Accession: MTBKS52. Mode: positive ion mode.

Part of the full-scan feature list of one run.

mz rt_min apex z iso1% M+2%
476.138 0.95 1.9e2 1 22 -
475.152 0.95 1.5e2 - - -
1408.308 0.95 1.3e2 - - -
696.173 0.95 1.3e2 - - -
643.130 0.95 1.2e2 - - -
1750.395 0.95 1.1e2 - - -
514.099 0.95 9.9e1 - - -
673.131 0.95 9.4e1 - - -
381.044 0.96 3.5e3 - - -
382.059 0.96 1.3e3 - - -
723.145 0.96 5.9e2 1 28 -
460.177 0.96 3.9e2 1 23 -
263.008 0.96 3.1e2 - - -
1065.226 0.96 2.2e2 1 46 29
738.099 0.96 9.2e1 1 61 -
134.048 0.96 9.1e1 - - -
277.025 0.96 1.5e2 - - -
118.090 0.97 2.5e2 - - -
585.069 0.98 1.8e2 - - -
169.012 0.98 1.0e2 - - -
623.025 0.99 3.3e2 - - -
280.939 0.99 1.7e2 - - -
244.987 0.99 9.4e1 - - -
516.978 1.00 1.1e2 - - -
243.986 1.00 8.9e1 - - -
859.059 1.01 1.0e2 - - -
276.111 1.23 1.3e2 - - -
277.097 1.29 9.2e1 - - -
514.098 1.30 1.4e2 - - -
152.059 1.31 1.2e2 - - -
118.090 1.32 2.1e2 - - -
460.178 1.32 1.1e2 - - -
348.053 1.33 7.9e2 - - -
161.094 1.33 1.4e2 - - -
349.061 1.33 1.2e2 - - -
150.060 1.43 2.6e2 1 6 -
133.035 1.43 1.6e2 - - -
462.955 1.48 1.3e2 - - -
113.029 1.49 1.3e2 - - -
449.950 1.49 1.2e2 - - -
450.961 1.49 9.7e1 - - -
242.984 1.50 3.8e2 1 11 12
169.012 1.50 3.8e2 1 10 -
125.027 1.50 1.1e2 - - -
143.038 1.50 1.1e2 - - -
129.021 1.52 2.5e2 - - -
393.963 1.52 2.5e2 - - -
437.961 1.52 2.5e2 - - -
139.005 1.52 2.1e2 - - -
230.986 1.52 9.2e1 - - -
409.004 1.53 8.8e1 - - -
337.074 1.54 6.2e2 2 36 -
673.136 1.54 2.8e2 1 32 15
544.089 1.54 9.8e1 - - -
130.054 1.64 1.4e2 - - -
643.126 1.81 8.1e2 1 27 16
322.069 1.81 7.2e2 1 24 -
322.575 1.81 2.4e2 - - -
514.097 1.81 1.7e2 1 26 -
130.053 1.81 1.7e2 - - -
696.026 1.81 1.0e2 - - -
330.047 1.82 2.1e2 - - -
332.122 1.84 1.2e2 - - -
113.039 1.84 2.1e2 - - -
165.053 1.88 4.2e2 - - -
613.120 1.88 3.0e2 - - -
136.078 1.88 2.5e2 - - -
407.982 1.88 1.2e2 - - -
183.084 1.88 9.7e1 - - -
307.068 1.89 3.2e2 2 26 -
346.039 1.89 2.1e2 - - -
269.152 1.89 1.1e2 - - -
484.092 1.89 1.0e2 1 25 -
123.046 1.89 8.9e1 - - -
346.043 1.89 2.3e2 - - -
101.028 1.89 1.9e2 - - -
348.056 1.95 5.1e2 - - -
132.103 1.95 3.8e2 - - -
269.100 1.98 8.8e2 1 19 -
136.061 1.98 6.7e2 1 12 -
132.100 2.05 5.7e2 - - -
152.059 2.05 1.3e2 1 11 -
268.099 2.07 2.0e2 - - -
334.147 2.12 2.5e2 - - -
229.148 2.16 9.8e1 - - -
261.138 2.19 1.3e2 - - -
568.103 2.20 8.8e1 1 31 -
374.091 2.36 1.5e2 - - -
305.110 2.42 8.7e1 - - -
247.125 2.46 1.0e2 - - -
120.079 2.55 6.7e2 - - -
167.090 2.55 1.7e2 - - -
121.088 2.55 1.3e2 - - -
384.097 2.64 1.7e2 1 21 -
203.135 2.66 1.1e2 - - -
281.140 2.67 1.1e2 - - -
441.128 2.70 1.4e2 - - -
220.112 2.71 4.7e2 - - -
219.130 2.73 2.9e2 - - -
203.136 2.85 1.8e2 - - -
235.138 2.90 1.8e2 - - -
319.126 2.93 1.4e2 - - -
335.096 2.93 1.0e2 - - -
298.087 3.04 3.5e2 - - -
235.138 3.09 4.8e2 - - -
229.151 3.13 1.1e2 - - -
205.092 3.20 5.8e2 - - -
206.100 3.20 9.8e1 - - -
593.161 3.21 2.1e2 - - -
307.160 3.22 2.0e2 - - -
307.157 3.23 1.7e2 - - -
177.053 3.26 2.4e2 - - -
359.213 3.30 9.7e1 - - -
231.165 3.35 3.3e2 - - -
827.037 3.36 1.1e2 - - -
826.023 3.37 1.8e2 - - -
178.058 3.37 1.6e2 - - -
386.067 3.37 1.1e2 - - -
449.139 3.43 2.1e2 - - -
444.183 3.43 1.9e2 - - -
465.116 3.43 9.1e1 - - -
297.050 3.49 1.2e2 - - -
611.125 3.50 1.3e2 1 38 -
611.115 3.51 1.3e2 - - -
177.053 3.54 4.4e2 1 18 -
457.091 3.54 8.8e1 - - -
347.118 3.55 1.3e2 - - -
582.116 3.60 2.6e3 1 31 7
1161.197 3.60 3.0e2 1 70 -
613.097 3.60 1.0e2 - - -
563.105 3.61 1.7e2 1 29 -
579.097 3.62 9.0e1 - - -
325.095 3.65 1.1e2 - - -
611.120 3.69 2.8e2 - - -
655.139 3.70 3.2e2 1 34 -
493.102 3.70 1.3e2 - - -
582.118 3.72 3.5e2 - - -
452.146 3.78 1.1e2 - - -
581.083 3.80 7.1e3 - - -
582.116 3.80 4.3e3 1 34 8
1161.197 3.80 3.4e2 1 54 27
1741.286 3.80 2.9e2 1 82 53
563.102 3.80 2.5e2 - - -
1214.107 3.80 1.3e2 1 98 51
1215.104 3.80 1.2e2 1 51 -
583.821 3.80 1.2e2 - - -
582.833 3.80 1.2e2 - - -
580.102 3.81 2.5e2 - - -
613.103 3.81 1.8e2 1 35 -
608.070 3.81 1.0e2 1 31 -
579.096 3.82 1.6e2 - - -
603.088 3.85 9.1e1 - - -
245.180 3.86 2.3e2 - - -
655.144 3.87 1.7e2 - - -
1145.204 3.88 2.0e2 1 57 25
1710.306 3.88 1.1e2 - - -
566.121 3.89 3.4e3 1 32 7
547.110 3.89 3.3e2 1 28 -
1130.213 3.89 1.2e2 - - -
566.842 3.89 9.3e1 - - -
233.080 3.90 1.2e2 - - -
458.199 3.91 2.8e2 1 24 -
463.153 3.92 2.0e2 - - -
611.112 3.92 5.6e3 - - -
612.125 3.92 2.0e3 1 31 7
209.151 3.92 1.7e2 - - -
610.112 3.92 1.2e2 - - -
665.039 3.92 1.0e2 - - -
643.109 3.93 9.3e1 - - -
449.086 3.94 1.1e2 - - -
727.152 3.97 1.3e2 - - -
727.166 3.97 1.1e2 - - -
757.164 3.97 1.1e2 1 49 -
565.115 3.98 2.2e3 1 33 -
158.964 3.99 9.6e1 - - -
291.166 3.99 9.0e1 - - -
595.126 4.00 7.2e2 1 33 -
652.764 4.03 1.5e2 2 47 -
618.029 4.05 8.7e1 - - -
565.078 4.06 7.0e3 - - -
567.119 4.06 2.1e3 1 20 -
1693.301 4.06 6.1e2 1 71 44
547.109 4.06 5.9e2 1 28 9
1129.208 4.06 4.8e2 1 55 21
565.808 4.06 2.0e2 - - -
1182.113 4.06 1.6e2 1 103 -
245.181 4.06 1.4e2 - - -
1976.854 4.06 9.0e1 - - -
566.823 4.07 1.8e2 - - -
339.058 4.08 1.7e2 - - -
1577.269 4.11 9.7e1 1 68 -
449.065 4.12 3.7e3 - - -
450.083 4.12 1.7e3 1 26 -
448.076 4.12 2.2e2 - - -
431.074 4.12 2.1e2 - - -
447.067 4.13 9.7e1 - - -
565.089 4.16 6.6e3 - - -
547.109 4.16 4.7e2 - - -
1129.209 4.16 2.3e2 1 57 -
1694.301 4.16 1.5e2 - - -
